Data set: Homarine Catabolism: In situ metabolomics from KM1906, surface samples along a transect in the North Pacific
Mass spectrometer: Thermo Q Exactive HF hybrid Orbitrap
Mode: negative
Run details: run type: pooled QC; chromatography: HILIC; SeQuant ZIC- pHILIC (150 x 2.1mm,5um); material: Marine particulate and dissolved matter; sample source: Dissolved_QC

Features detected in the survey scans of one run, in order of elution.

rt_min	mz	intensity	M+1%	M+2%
14.33	452.877	2.0e5	-	-
14.33	356.889	1.3e5	-	-
14.33	185.154	6.5e4	-	-
14.34	330.893	2.7e5	-	-
14.34	272.922	1.6e5	-	-
14.34	260.874	1.6e5	-	-
14.34	253.914	1.5e5	-	-
14.34	358.841	1.5e5	-	-
14.34	456.849	7.0e4	-	-
14.34	312.856	6.3e4	-	-
14.36	254.912	1.7e5	-	-
14.36	271.925	1.7e5	-	-
14.36	426.880	1.3e5	-	-
14.36	274.897	8.5e4	-	-
14.36	314.889	8.5e4	-	-
14.36	309.856	4.7e4	-	-
14.38	236.912	1.3e5	-	-
14.38	289.950	1.0e5	-	-
14.38	281.249	5.2e4	-	-
14.38	90.991	4.8e4	-	-
14.39	203.056	1.0e5	-	-
14.39	365.931	8.3e4	-	-
14.39	224.906	7.5e4	-	-
14.39	157.086	6.2e4	-	-
14.39	290.947	5.9e4	-	-
14.39	258.894	5.6e4	-	-
14.41	340.931	2.6e5	-	-
14.41	287.954	1.9e5	-	-
14.41	138.940	5.3e4	-	-
14.41	93.020	4.3e4	-	-
14.42	105.045	2.1e5	-	-
14.42	163.062	1.9e5	-	-
14.42	120.056	1.8e5	-	-
14.42	131.035	1.5e5	-	-
14.42	157.051	1.5e5	-	-
14.42	124.051	9.8e4	-	-
14.42	89.990	9.3e4	-	-
14.42	187.061	9.1e4	-	-
14.42	144.056	8.3e4	-	-
14.42	191.056	6.4e4	-	-
